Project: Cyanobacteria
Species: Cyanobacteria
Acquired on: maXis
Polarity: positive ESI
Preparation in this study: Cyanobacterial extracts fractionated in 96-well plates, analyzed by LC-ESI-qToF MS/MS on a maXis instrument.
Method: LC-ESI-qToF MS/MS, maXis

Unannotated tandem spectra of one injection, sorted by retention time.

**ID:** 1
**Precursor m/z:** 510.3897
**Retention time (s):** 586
158.966 ... 9
226.960 ... 7
232.130 ... 6
254.287 ... 6
271.315 ... 6
272.699 ... 7
298.165 ... 6
397.400 ... 6
413.265 ... 19
439.162 ... 6
444.872 ... 6
507.878 ... 5
508.361 ... 6
508.580 ... 100

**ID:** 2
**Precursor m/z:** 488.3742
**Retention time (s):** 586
171.023 ... 69
200.959 ... 72
229.150 ... 71
340.859 ... 81
352.904 ... 79
398.165 ... 76
404.224 ... 71
424.171 ... 78
438.232 ... 60
445.271 ... 72
485.348 ... 81
486.340 ... 65
486.401 ... 100
486.804 ... 71

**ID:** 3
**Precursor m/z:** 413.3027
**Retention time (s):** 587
147.048 ... 18
156.891 ... 19
223.240 ... 19
224.875 ... 21
303.172 ... 18
329.339 ... 19
347.289 ... 20
347.360 ... 19
356.077 ... 21
359.231 ... 19
371.163 ... 58
410.471 ... 100
411.310 ... 32
411.475 ... 53

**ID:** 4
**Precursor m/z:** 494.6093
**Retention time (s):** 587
151.005 ... 50
183.023 ... 44
196.862 ... 49
226.949 ... 82
242.298 ... 46
243.281 ... 49
246.129 ... 50
270.314 ... 79
288.923 ... 70
294.941 ... 49
311.204 ... 57
457.408 ... 53
492.559 ... 100
492.684 ... 52

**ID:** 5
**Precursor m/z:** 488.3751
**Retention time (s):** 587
80.965 ... 75
226.948 ... 76
276.928 ... 69
298.165 ... 69
381.808 ... 75
387.216 ... 75
390.473 ... 61
413.268 ... 87
443.216 ... 62
477.346 ... 69
477.381 ... 77
485.362 ... 80
485.794 ... 100
486.808 ... 62

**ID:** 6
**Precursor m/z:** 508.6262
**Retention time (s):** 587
232.127 ... 58
270.312 ... 40
290.162 ... 43
371.159 ... 40
394.822 ... 44
413.266 ... 100
424.889 ... 43
439.143 ... 48
443.862 ... 41
469.820 ... 51
476.299 ... 47
501.807 ... 41
505.433 ... 43
506.522 ... 43

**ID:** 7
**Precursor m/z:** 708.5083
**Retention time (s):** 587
198.106 ... 16
216.139 ... 14
219.138 ... 15
226.955 ... 20
413.266 ... 92
414.264 ... 28
415.277 ... 14
493.318 ... 100
494.320 ... 38
519.260 ... 14
519.333 ... 67
520.321 ... 18
648.453 ... 16
687.421 ... 14

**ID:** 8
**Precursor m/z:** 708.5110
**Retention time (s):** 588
160.082 ... 4
216.141 ... 7
217.149 ... 6
382.855 ... 5
395.236 ... 5
413.267 ... 100
414.269 ... 21
429.237 ... 6
437.779 ... 4
493.315 ... 49
494.316 ... 6
519.326 ... 30
520.332 ... 16
521.376 ... 4

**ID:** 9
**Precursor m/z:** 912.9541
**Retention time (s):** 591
200.955 ... 8
226.949 ... 16
234.929 ... 10
260.177 ... 8
301.181 ... 8
324.129 ... 8
378.907 ... 8
385.177 ... 8
520.597 ... 11
522.598 ... 100
523.602 ... 44
539.272 ... 9
909.648 ... 27
910.648 ... 32

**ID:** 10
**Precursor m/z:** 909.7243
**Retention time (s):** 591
158.970 ... 11
226.952 ... 41
226.985 ... 8
270.320 ... 9
310.921 ... 9
362.955 ... 9
430.911 ... 16
498.906 ... 12
522.596 ... 100
523.599 ... 34
524.625 ... 10
634.882 ... 12
653.387 ... 10
770.859 ... 11

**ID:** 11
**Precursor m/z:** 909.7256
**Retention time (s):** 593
158.962 ... 18
226.955 ... 35
276.304 ... 10
388.860 ... 10
442.866 ... 10
466.528 ... 9
499.920 ... 9
522.331 ... 12
522.597 ... 100
523.598 ... 50
634.889 ... 10
651.891 ... 10
702.870 ... 12
770.856 ... 12

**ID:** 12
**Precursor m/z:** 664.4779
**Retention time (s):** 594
158.962 ... 20
226.952 ... 19
277.183 ... 15
363.184 ... 12
383.140 ... 12
430.908 ... 15
447.080 ... 14
449.286 ... 88
450.289 ... 42
475.301 ... 100
476.307 ... 30
477.298 ... 13
661.442 ... 14
662.751 ... 14

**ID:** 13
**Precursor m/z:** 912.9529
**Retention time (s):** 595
158.962 ... 6
226.954 ... 7
238.904 ... 6
242.924 ... 6
301.173 ... 6
414.256 ... 8
522.594 ... 100
523.599 ... 29
524.602 ... 9
690.473 ... 7
703.876 ... 7
713.905 ... 7
909.653 ... 22
910.659 ... 16

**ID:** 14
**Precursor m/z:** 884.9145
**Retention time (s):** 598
76.906 ... 9
200.952 ... 9
226.951 ... 22
227.954 ... 8
228.959 ... 9
354.894 ... 10
492.559 ... 9
494.566 ... 100
495.568 ... 41
522.608 ... 10
581.264 ... 11
611.931 ... 8
640.159 ... 9
760.819 ... 10

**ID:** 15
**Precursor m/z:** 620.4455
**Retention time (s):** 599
121.103 ... 16
219.140 ... 19
220.934 ... 24
270.995 ... 16
362.921 ... 19
405.260 ... 100
406.263 ... 21
412.903 ... 20
416.889 ... 19
431.283 ... 46
490.310 ... 16
552.897 ... 16
582.911 ... 17
617.435 ... 34

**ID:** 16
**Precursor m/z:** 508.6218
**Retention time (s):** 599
158.970 ... 73
210.117 ... 97
218.060 ... 80
226.954 ... 84
237.121 ... 84
255.287 ... 67
372.148 ... 70
374.896 ... 81
413.276 ... 100
428.081 ... 69
439.139 ... 70
441.261 ... 73
465.838 ... 64
470.432 ... 66

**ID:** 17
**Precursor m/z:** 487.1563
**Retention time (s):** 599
97.061 ... 4
113.846 ... 4
116.053 ... 19
172.114 ... 100
173.119 ... 8
174.112 ... 12
218.101 ... 5
226.947 ... 4
342.212 ... 3
413.260 ... 5
439.134 ... 8
441.133 ... 9
442.134 ... 5
485.346 ... 4

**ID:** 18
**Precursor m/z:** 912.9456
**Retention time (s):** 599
116.052 ... 14
172.115 ... 76
173.119 ... 13
441.134 ... 22
443.125 ... 13
485.118 ... 38
486.120 ... 18
487.119 ... 100
488.120 ... 35
489.115 ... 17
494.571 ... 25
522.594 ... 70
523.601 ... 48
770.853 ... 13

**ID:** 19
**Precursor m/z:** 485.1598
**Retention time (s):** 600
116.051 ... 13
117.054 ... 6
172.115 ... 100
173.119 ... 9
174.116 ... 5
198.015 ... 3
218.104 ... 3
340.877 ... 3
439.136 ... 8
440.139 ... 6
441.134 ... 5
482.524 ... 6

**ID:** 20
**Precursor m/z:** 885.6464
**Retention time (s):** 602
164.124 ... 5
226.960 ... 5
306.897 ... 8
413.262 ... 24
414.275 ... 10
494.565 ... 21
495.299 ... 100
495.566 ... 19
496.303 ... 48
496.565 ... 9
497.309 ... 6
786.050 ... 5
840.272 ... 6
882.984 ... 5

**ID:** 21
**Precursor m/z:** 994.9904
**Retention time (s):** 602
226.949 ... 24
320.864 ... 9
379.924 ... 8
413.260 ... 8
453.166 ... 7
498.905 ... 12
520.585 ... 8
522.234 ... 8
522.597 ... 100
523.604 ... 60
540.915 ... 8
719.848 ... 8
855.826 ... 8
864.754 ... 8

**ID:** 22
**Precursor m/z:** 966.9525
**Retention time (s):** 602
226.953 ... 15
283.295 ... 10
288.927 ... 13
388.854 ... 10
402.809 ... 12
430.914 ... 12
494.564 ... 100
495.298 ... 46
495.352 ... 10
495.569 ... 48
496.303 ... 20
496.571 ... 21
675.288 ... 10
879.387 ... 10

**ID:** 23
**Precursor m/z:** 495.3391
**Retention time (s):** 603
158.962 ... 19
226.951 ... 100
242.288 ... 33
268.785 ... 14
279.130 ... 14
288.923 ... 15
329.355 ... 16
362.925 ... 43
380.967 ... 14
418.424 ... 14
429.223 ... 14
430.914 ... 27
492.555 ... 16
493.551 ... 37

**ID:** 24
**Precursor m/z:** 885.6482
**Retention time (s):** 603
158.960 ... 10
218.922 ... 7
226.950 ... 14
253.880 ... 7
294.947 ... 8
357.192 ... 7
413.265 ... 22
494.565 ... 64
495.299 ... 100
495.565 ... 19
496.301 ... 25
496.579 ... 9
497.308 ... 12
881.589 ... 8

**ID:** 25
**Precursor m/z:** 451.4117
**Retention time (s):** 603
176.023 ... 11
182.895 ... 14
202.858 ... 11
244.940 ... 15
283.010 ... 11
314.857 ... 11
343.125 ... 11
381.292 ... 14
382.301 ... 13
396.368 ... 11
413.266 ... 100
414.279 ... 12
443.333 ... 13
449.353 ... 12

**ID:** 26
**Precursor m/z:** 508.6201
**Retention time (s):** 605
226.952 ... 70
233.835 ... 59
241.848 ... 60
261.183 ... 61
262.906 ... 70
306.895 ... 76
343.125 ... 66
349.792 ... 57
372.167 ... 64
413.263 ... 100
451.388 ... 59
458.229 ... 59
474.294 ... 73
474.822 ... 64

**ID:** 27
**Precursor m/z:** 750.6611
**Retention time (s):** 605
106.950 ... 5
227.954 ... 8
242.920 ... 6
413.265 ... 100
414.271 ... 48
415.272 ... 15
431.257 ... 5
474.946 ... 5
480.563 ... 6
494.575 ... 6
685.423 ... 7
709.379 ... 5
710.391 ... 6
747.424 ... 6

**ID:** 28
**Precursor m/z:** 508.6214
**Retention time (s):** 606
106.954 ... 60
158.965 ... 71
172.117 ... 56
217.009 ... 52
226.948 ... 77
306.887 ... 79
375.839 ... 53
408.664 ... 62
413.261 ... 88
414.805 ... 67
465.237 ... 53
468.264 ... 53
475.304 ... 70
492.548 ... 100

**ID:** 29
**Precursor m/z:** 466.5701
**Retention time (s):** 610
158.961 ... 95
172.110 ... 59
215.114 ... 62
226.951 ... 100
242.279 ... 71
329.251 ... 68
332.819 ... 67
352.810 ... 75
395.216 ... 62
420.238 ... 73
424.450 ... 73
427.280 ... 67
427.334 ... 64
464.276 ... 60

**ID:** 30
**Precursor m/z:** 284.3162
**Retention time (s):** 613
97.099 ... 72
104.929 ... 69
111.114 ... 69
143.975 ... 100
149.062 ... 72
170.077 ... 89
191.183 ... 70
217.113 ... 87
243.911 ... 77
257.972 ... 79
261.889 ... 75
265.116 ... 75
266.284 ... 85
274.282 ... 87

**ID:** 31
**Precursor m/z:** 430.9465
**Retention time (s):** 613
81.999 ... 11
109.105 ... 9
158.960 ... 16
176.994 ... 7
226.952 ... 100
318.879 ... 9
320.864 ... 10
344.973 ... 10
362.917 ... 8
365.098 ... 11
393.405 ... 9
428.224 ... 9
428.284 ... 13
429.423 ... 10

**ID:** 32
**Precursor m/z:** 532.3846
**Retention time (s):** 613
184.890 ... 39
226.951 ... 100
254.151 ... 40
274.137 ... 35
289.797 ... 35
317.209 ... 79
343.220 ... 41
370.187 ... 36
495.298 ... 40
496.336 ... 39
498.844 ... 35
503.401 ... 35
529.249 ... 39
529.313 ... 37

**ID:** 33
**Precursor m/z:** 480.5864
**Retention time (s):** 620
150.140 ... 53
172.026 ... 54
226.949 ... 100
242.288 ... 49
302.178 ... 61
319.857 ... 59
327.251 ... 50
369.211 ... 67
371.161 ... 50
421.358 ... 50
428.281 ... 50
444.303 ... 52
450.743 ... 67
460.931 ... 57

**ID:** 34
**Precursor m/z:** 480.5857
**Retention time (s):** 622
174.107 ... 76
227.049 ... 100
255.285 ... 78
268.314 ... 84
270.316 ... 92
283.269 ... 94
284.268 ... 80
312.061 ... 74
329.242 ... 84
331.350 ... 90
381.125 ... 96
411.991 ... 82
434.339 ... 74
441.334 ... 86

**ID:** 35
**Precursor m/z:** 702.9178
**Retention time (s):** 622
158.962 ... 67
226.951 ... 48
228.948 ... 11
255.205 ... 10
284.805 ... 11
398.083 ... 11
408.324 ... 11
430.914 ... 100
464.510 ... 10
498.899 ... 15
561.411 ... 10
566.883 ... 18
633.910 ... 13
701.392 ... 19

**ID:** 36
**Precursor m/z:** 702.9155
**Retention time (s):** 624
158.964 ... 16
226.951 ... 61
226.987 ... 11
227.956 ... 11
242.989 ... 11
362.926 ... 15
430.913 ... 100
431.917 ... 13
498.895 ... 18
593.043 ... 10
637.633 ... 10
646.447 ... 12
672.450 ... 12
699.492 ... 13

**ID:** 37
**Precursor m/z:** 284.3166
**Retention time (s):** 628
97.100 ... 58
180.923 ... 71
202.983 ... 59
216.919 ... 54
217.077 ... 62
217.247 ... 65
226.962 ... 65
230.005 ... 63
243.883 ... 62
246.888 ... 56
266.286 ... 100
268.300 ... 58
281.693 ... 78
282.274 ... 58

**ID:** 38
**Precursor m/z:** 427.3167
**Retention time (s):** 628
90.976 ... 9
158.964 ... 5
226.951 ... 100
263.117 ... 8
290.030 ... 6
311.284 ... 6
341.014 ... 6
343.193 ... 11
357.145 ... 6
362.345 ... 6
424.487 ... 11
425.289 ... 11
425.355 ... 12
425.492 ... 10

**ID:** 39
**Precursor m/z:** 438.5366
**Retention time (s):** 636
214.258 ... 65
226.949 ... 56
236.198 ... 35
238.918 ... 37
242.282 ... 40
254.882 ... 37
321.867 ... 41
337.694 ... 40
371.164 ... 90
372.166 ... 100
389.224 ... 37
393.282 ... 41
401.015 ... 37
436.355 ... 66

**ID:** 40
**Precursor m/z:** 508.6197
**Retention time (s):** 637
119.967 ... 32
128.955 ... 35
218.943 ... 36
226.950 ... 100
243.290 ... 34
268.731 ... 40
371.157 ... 34
373.422 ... 33
374.846 ... 40
410.422 ... 32
442.296 ... 31
459.386 ... 38
491.410 ... 33
506.437 ... 31

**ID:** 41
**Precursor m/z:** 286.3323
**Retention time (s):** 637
187.083 ... 18
196.970 ... 15
230.783 ... 17
266.293 ... 18
268.299 ... 16
284.297 ... 100

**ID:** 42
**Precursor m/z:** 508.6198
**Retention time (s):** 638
157.085 ... 58
204.982 ... 64
306.897 ... 100
329.242 ... 63
360.036 ... 67
395.230 ... 68
439.155 ... 64
441.297 ... 92
443.335 ... 60
444.866 ... 70
451.780 ... 56
489.810 ... 68
489.964 ... 78
506.518 ... 60

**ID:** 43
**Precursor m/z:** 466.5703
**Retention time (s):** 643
149.130 ... 31
158.964 ... 100
214.109 ... 29
226.949 ... 35
242.280 ... 30
270.330 ... 35
339.201 ... 28
357.156 ... 33
362.929 ... 28
368.408 ... 30
410.970 ... 33
427.289 ... 30
463.789 ... 33
464.286 ... 35

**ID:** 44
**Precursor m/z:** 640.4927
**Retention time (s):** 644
158.971 ... 51
226.950 ... 100
231.197 ... 45
301.211 ... 40
362.922 ... 72
371.159 ... 52
430.927 ... 52
506.317 ... 41
507.141 ... 43
620.753 ... 43
634.382 ... 41
637.963 ... 91
638.472 ... 60
638.965 ... 63

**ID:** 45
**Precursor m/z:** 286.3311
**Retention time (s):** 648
163.109 ... 19
175.945 ... 19
177.087 ... 21
181.049 ... 19
194.079 ... 24
197.960 ... 19
209.078 ... 21
215.751 ... 18
220.932 ... 19
243.138 ... 38
244.008 ... 18
268.302 ... 21
284.294 ... 100
284.328 ... 59

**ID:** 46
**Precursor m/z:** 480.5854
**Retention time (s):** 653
134.087 ... 30
167.113 ... 33
200.956 ... 25
226.957 ... 43
242.927 ... 28
243.936 ... 27
254.284 ... 46
289.140 ... 26
346.975 ... 27
367.394 ... 28
385.243 ... 26
441.298 ... 100
442.301 ... 26
478.409 ... 29

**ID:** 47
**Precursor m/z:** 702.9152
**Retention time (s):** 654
158.962 ... 28
160.972 ... 7
226.950 ... 59
294.940 ... 8
362.925 ... 50
430.914 ... 100
431.913 ... 9
498.900 ... 30
566.885 ... 31
578.379 ... 6
634.880 ... 9
669.957 ... 7
699.476 ... 11
700.987 ... 6

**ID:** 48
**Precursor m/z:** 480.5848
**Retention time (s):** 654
242.286 ... 73
243.940 ... 44
252.862 ... 45
263.912 ... 38
270.319 ... 37
291.965 ... 36
307.152 ... 39
351.967 ... 40
363.282 ... 41
409.314 ... 42
409.999 ... 36
413.261 ... 36
441.296 ... 100
477.396 ... 39

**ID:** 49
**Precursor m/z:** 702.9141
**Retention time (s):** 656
90.977 ... 8
158.963 ... 39
226.949 ... 72
294.935 ... 13
362.925 ... 30
382.995 ... 9
430.911 ... 100
431.918 ... 12
498.904 ... 21
566.886 ... 18
567.892 ... 20
591.855 ... 10
634.878 ... 10
701.384 ... 13

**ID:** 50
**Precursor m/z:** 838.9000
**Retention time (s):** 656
158.962 ... 18
175.953 ... 10
226.951 ... 100
294.939 ... 15
332.840 ... 11
362.925 ... 30
404.933 ... 10
430.911 ... 44
498.901 ... 18
566.893 ... 52
567.891 ... 18
634.875 ... 28
702.863 ... 35
770.855 ... 16

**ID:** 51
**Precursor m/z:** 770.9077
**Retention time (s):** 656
158.965 ... 22
213.013 ... 9
216.170 ... 11
226.951 ... 100
227.950 ... 9
362.929 ... 12
424.119 ... 9
430.912 ... 47
498.903 ... 37
499.893 ... 9
566.888 ... 24
634.867 ... 35
656.941 ... 10
702.872 ... 13

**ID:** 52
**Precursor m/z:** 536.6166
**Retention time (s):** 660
128.953 ... 38
132.986 ... 34
160.026 ... 34
226.956 ... 65
284.297 ... 100
336.963 ... 34
368.815 ... 31
467.251 ... 33
469.844 ... 30
471.792 ... 45
492.545 ... 35
493.561 ... 30
520.536 ... 38
534.558 ... 62

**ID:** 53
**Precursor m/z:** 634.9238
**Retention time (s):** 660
158.966 ... 21
226.951 ... 100
321.186 ... 8
362.926 ... 64
363.923 ... 12
426.324 ... 8
430.914 ... 65
431.911 ... 8
482.536 ... 8
498.900 ... 23
501.359 ... 8
566.894 ... 17
594.377 ... 9
633.419 ... 22

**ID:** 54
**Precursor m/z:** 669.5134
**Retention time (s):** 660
116.117 ... 20
123.089 ... 19
158.965 ... 49
226.952 ... 100
230.004 ... 22
236.125 ... 20
301.216 ... 20
362.924 ... 65
366.891 ... 24
430.916 ... 20
498.904 ... 30
566.879 ... 20
661.172 ... 21
666.792 ... 20

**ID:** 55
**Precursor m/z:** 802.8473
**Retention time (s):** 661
158.964 ... 15
226.951 ... 100
291.949 ... 8
294.940 ... 10
340.956 ... 8
362.924 ... 16
430.918 ... 13
457.849 ... 8
494.564 ... 10
498.903 ... 13
664.830 ... 9
668.864 ... 9
700.762 ... 8
703.858 ... 8

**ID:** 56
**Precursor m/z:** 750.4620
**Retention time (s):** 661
226.952 ... 7
584.863 ... 4
653.316 ... 6
693.357 ... 8
694.352 ... 3
695.353 ... 4
709.380 ... 100
710.383 ... 67
711.381 ... 62
712.380 ... 24
746.840 ... 7
747.862 ... 5

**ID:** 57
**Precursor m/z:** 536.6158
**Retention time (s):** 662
162.940 ... 59
215.002 ... 73
268.293 ... 60
279.105 ... 58
284.299 ... 100
332.827 ... 61
371.192 ... 60
379.465 ... 63
400.900 ... 61
429.956 ... 69
492.552 ... 71
493.562 ... 63
533.823 ... 61
534.597 ... 81

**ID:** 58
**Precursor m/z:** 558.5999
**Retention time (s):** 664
158.961 ... 53
216.919 ... 24
226.955 ... 100
283.316 ... 23
284.912 ... 25
352.849 ... 25
362.913 ... 24
367.249 ... 25
420.886 ... 34
422.887 ... 23
425.139 ... 34
447.707 ... 23
525.816 ... 27
555.333 ... 46

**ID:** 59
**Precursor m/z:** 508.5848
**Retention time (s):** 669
171.073 ... 5
254.285 ... 5
256.265 ... 17
257.271 ... 5
270.313 ... 9
270.336 ... 6
284.294 ... 15
322.322 ... 5
371.160 ... 9
372.167 ... 5
439.147 ... 10
456.016 ... 4
469.366 ... 5
508.579 ... 100

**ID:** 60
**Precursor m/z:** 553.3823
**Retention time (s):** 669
235.050 ... 8
362.930 ... 8
441.213 ... 10
497.220 ... 5
497.280 ... 100
498.282 ... 27
499.281 ... 5
508.543 ... 11
550.121 ... 5
550.630 ... 20
551.349 ... 13
551.627 ... 10
551.714 ... 6
553.379 ... 7

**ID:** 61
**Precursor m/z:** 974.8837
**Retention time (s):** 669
158.964 ... 12
226.952 ... 100
227.962 ... 9
306.899 ... 10
362.925 ... 31
379.921 ... 10
430.913 ... 26
438.488 ... 14
484.247 ... 10
494.562 ... 14
566.890 ... 16
634.879 ... 11
702.862 ... 19
838.843 ... 35

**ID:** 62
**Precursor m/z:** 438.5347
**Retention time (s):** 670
212.233 ... 23
214.255 ... 17
214.815 ... 17
217.164 ... 17
284.306 ... 16
315.870 ... 20
321.854 ... 19
322.858 ... 24
353.796 ... 16
371.162 ... 100
372.157 ... 18
435.345 ... 16
436.147 ... 22
436.367 ... 16

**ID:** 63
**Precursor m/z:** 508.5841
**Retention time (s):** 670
158.964 ... 46
256.261 ... 73
256.298 ... 50
270.318 ... 98
284.296 ... 100
301.907 ... 39
312.326 ... 37
344.405 ... 44
371.163 ... 47
414.778 ... 39
439.151 ... 44
444.821 ... 40
464.532 ... 40
506.583 ... 52

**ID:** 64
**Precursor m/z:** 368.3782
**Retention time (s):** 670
132.051 ... 16
145.827 ... 19
157.083 ... 16
184.890 ... 29
231.140 ... 15
282.316 ... 100
283.317 ... 26
300.912 ... 22
301.207 ... 17
308.333 ... 45
326.338 ... 68
327.228 ... 16
327.362 ... 34
350.350 ... 18

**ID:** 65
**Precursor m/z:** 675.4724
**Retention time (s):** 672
120.983 ... 55
158.966 ... 55
200.956 ... 57
226.951 ... 100
242.927 ... 75
366.899 ... 59
371.173 ... 53
439.142 ... 55
456.851 ... 57
540.899 ... 57
608.785 ... 57
640.935 ... 59
648.950 ... 60
671.972 ... 53

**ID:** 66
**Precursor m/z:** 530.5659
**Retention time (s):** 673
158.964 ... 15
226.952 ... 100
254.152 ... 8
294.937 ... 6
326.881 ... 7
362.932 ... 11
363.978 ... 6
414.772 ... 9
425.861 ... 6
430.914 ... 16
494.823 ... 7
495.341 ... 6
498.320 ... 6
528.541 ... 15

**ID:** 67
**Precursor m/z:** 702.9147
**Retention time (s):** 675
159.002 ... 39
227.006 ... 100
229.007 ... 9
289.168 ... 12
345.246 ... 27
346.251 ... 15
361.229 ... 12
363.014 ... 26
364.026 ... 10
401.320 ... 20
431.020 ... 55
432.023 ... 10
477.361 ... 9
567.030 ... 9

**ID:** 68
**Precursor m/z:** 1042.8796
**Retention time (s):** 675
227.006 ... 100
295.008 ... 21
363.014 ... 44
431.013 ... 25
508.664 ... 13
531.655 ... 16
536.708 ... 18
567.022 ... 12
771.042 ... 28
839.043 ... 11
907.041 ... 20
908.030 ... 12
942.018 ... 17
975.039 ... 13

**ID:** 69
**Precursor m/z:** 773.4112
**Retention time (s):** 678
159.040 ... 32
227.060 ... 100
229.065 ... 12
289.243 ... 14
345.330 ... 22
363.099 ... 14
364.111 ... 13
417.211 ... 30
431.122 ... 38
473.303 ... 47
474.301 ... 12
499.142 ... 36
567.162 ... 27
635.186 ... 12

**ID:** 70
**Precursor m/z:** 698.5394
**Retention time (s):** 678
159.039 ... 7
194.190 ... 7
227.061 ... 100
228.070 ... 9
363.099 ... 16
364.096 ... 8
401.416 ... 8
431.120 ... 51
499.141 ... 20
500.144 ... 8
567.165 ... 43
629.903 ... 7
635.182 ... 9
655.351 ... 8

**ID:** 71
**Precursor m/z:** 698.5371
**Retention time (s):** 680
58.904 ... 10
159.040 ... 21
227.062 ... 91
266.108 ... 11
295.079 ... 15
348.242 ... 10
358.079 ... 11
363.104 ... 38
431.125 ... 100
499.135 ... 21
567.169 ... 48
570.691 ... 11
635.184 ... 13
665.794 ... 10

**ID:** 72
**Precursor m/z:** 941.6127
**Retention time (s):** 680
227.062 ... 100
295.086 ... 14
363.102 ... 21
431.123 ... 18
438.711 ... 30
527.488 ... 11
567.161 ... 11
585.530 ... 12
636.189 ... 25
771.238 ... 12
937.989 ... 24
938.994 ... 21
940.009 ... 11
940.075 ... 11

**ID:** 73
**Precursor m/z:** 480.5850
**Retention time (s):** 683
130.054 ... 49
135.117 ... 47
149.197 ... 49
157.165 ... 49
227.058 ... 79
235.248 ... 53
297.094 ... 47
433.429 ... 57
458.248 ... 49
477.527 ... 69
478.462 ... 60
478.496 ... 48
478.726 ... 100
478.766 ... 63

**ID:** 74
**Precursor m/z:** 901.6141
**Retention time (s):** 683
87.901 ... 15
159.041 ... 8
227.060 ... 100
363.099 ... 42
422.121 ... 7
431.122 ... 21
452.442 ... 7
459.462 ... 9
499.135 ... 8
635.172 ... 9
703.198 ... 16
771.227 ... 13
851.924 ... 9
883.961 ... 8

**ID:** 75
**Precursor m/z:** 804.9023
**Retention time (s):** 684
146.187 ... 28
159.042 ... 17
227.061 ... 100
295.100 ... 11
363.101 ... 52
431.124 ... 36
499.138 ... 16
500.145 ... 17
511.027 ... 12
567.161 ... 20
635.182 ... 14
710.733 ... 17
802.130 ... 12
802.972 ... 17

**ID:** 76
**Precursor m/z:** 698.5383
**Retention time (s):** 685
159.041 ... 24
227.061 ... 100
272.325 ... 8
295.082 ... 12
313.352 ... 6
363.101 ... 36
431.123 ... 61
499.144 ... 26
500.155 ... 8
567.165 ... 35
635.181 ... 15
669.791 ... 7
696.333 ... 13
696.838 ... 8

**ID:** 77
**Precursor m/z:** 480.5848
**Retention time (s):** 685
155.143 ... 47
227.058 ... 100
230.027 ... 47
235.236 ... 47
359.783 ... 41
371.351 ... 45
388.345 ... 47
397.097 ... 58
441.499 ... 51
477.506 ... 51
477.709 ... 55

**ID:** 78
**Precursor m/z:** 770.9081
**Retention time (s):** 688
147.190 ... 18
159.039 ... 21
227.060 ... 100
235.241 ... 14
263.253 ... 12
361.117 ... 12
363.100 ... 29
364.103 ... 12
417.214 ... 28
431.121 ... 31
473.310 ... 17
499.141 ... 74
567.160 ... 25
635.173 ... 28

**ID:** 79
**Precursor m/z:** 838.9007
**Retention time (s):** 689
158.999 ... 10
226.913 ... 9
227.006 ... 100
228.010 ... 14
363.016 ... 14
431.018 ... 33
499.015 ... 16
567.027 ... 33
568.029 ... 10
635.028 ... 41
703.032 ... 44
704.036 ... 14
746.834 ... 9
799.817 ... 8

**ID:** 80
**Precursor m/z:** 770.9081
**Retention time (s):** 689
120.018 ... 13
147.154 ... 14
159.002 ... 32
227.004 ... 100
295.009 ... 16
363.016 ... 20
431.015 ... 53
473.181 ... 16
499.019 ... 67
567.026 ... 34
635.030 ... 36
636.042 ... 16
703.023 ... 17
709.530 ... 16

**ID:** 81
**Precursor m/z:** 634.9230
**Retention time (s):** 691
65.022 ... 9
158.965 ... 42
159.197 ... 9
173.080 ... 9
185.134 ... 9
197.975 ... 9
216.923 ... 15
226.952 ... 100
254.293 ... 10
362.925 ... 86
430.913 ... 76
498.894 ... 18
537.581 ... 9
632.450 ... 11

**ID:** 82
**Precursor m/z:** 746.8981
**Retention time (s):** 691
226.950 ... 5
494.571 ... 3
693.350 ... 5
709.381 ... 100
710.383 ... 47
711.383 ... 29

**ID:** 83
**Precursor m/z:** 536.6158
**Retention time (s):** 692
186.186 ... 53
210.121 ... 58
252.931 ... 60
270.312 ... 61
284.295 ... 96
361.237 ... 50
374.961 ... 55
401.725 ... 50
491.538 ... 50
492.546 ... 55
533.359 ... 70
533.443 ... 50
533.878 ... 63
534.588 ... 100

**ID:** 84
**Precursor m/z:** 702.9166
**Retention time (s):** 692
158.963 ... 15
226.951 ... 70
227.958 ... 9
362.926 ... 21
363.924 ... 10
404.137 ... 13
417.198 ... 9
430.915 ... 100
431.907 ... 16
498.902 ... 12
566.890 ... 28
698.485 ... 9
698.989 ... 43
699.479 ... 26

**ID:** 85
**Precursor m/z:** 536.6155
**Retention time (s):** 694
162.942 ... 69
226.949 ... 64
282.313 ... 90
284.294 ... 100
285.304 ... 91
326.346 ... 78
331.172 ... 68
350.173 ... 59
404.929 ... 65
492.550 ... 59
532.609 ... 73
533.381 ... 64
534.807 ... 60
535.023 ... 67

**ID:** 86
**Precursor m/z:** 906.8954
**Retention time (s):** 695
158.964 ... 21
226.951 ... 100
227.955 ... 12
362.928 ... 16
430.907 ... 10
498.900 ... 16
566.889 ... 13
634.877 ... 14
635.891 ... 8
702.867 ... 22
770.848 ... 27
771.864 ... 8
903.563 ... 13
904.581 ... 8

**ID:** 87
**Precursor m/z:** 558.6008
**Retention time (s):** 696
226.948 ... 100
352.898 ... 58
354.895 ... 46
362.771 ... 53
369.258 ... 45
373.922 ... 44
420.888 ... 74
472.924 ... 41
493.125 ... 67
504.496 ... 46
516.509 ... 42
555.267 ... 67
555.338 ... 56
555.385 ... 67

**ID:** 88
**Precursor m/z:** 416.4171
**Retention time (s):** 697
247.311 ... 42
275.133 ... 62
368.384 ... 85
373.160 ... 100

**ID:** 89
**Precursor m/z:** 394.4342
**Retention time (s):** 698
130.159 ... 100
131.162 ... 37
142.124 ... 42
156.138 ... 32
158.964 ... 54
178.982 ... 34
184.152 ... 34
198.185 ... 33
212.198 ... 50
241.233 ... 32
255.265 ... 34
304.042 ... 31
310.130 ... 33
374.156 ... 32

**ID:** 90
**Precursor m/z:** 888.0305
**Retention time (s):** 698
208.894 ... 5
226.950 ... 28
294.937 ... 8
362.934 ... 9
430.916 ... 7
437.193 ... 5
447.916 ... 5
494.565 ... 100
494.665 ... 5
495.564 ... 33
496.565 ... 7
566.886 ... 5
590.418 ... 5
690.912 ... 6

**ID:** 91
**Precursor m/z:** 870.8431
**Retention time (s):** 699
158.965 ... 12
167.087 ... 9
226.950 ... 100
327.964 ... 10
362.925 ... 20
394.406 ... 11
430.917 ... 36
480.546 ... 17
498.898 ... 12
566.887 ... 71
588.958 ... 10
703.876 ... 9
867.582 ... 13
868.567 ... 11
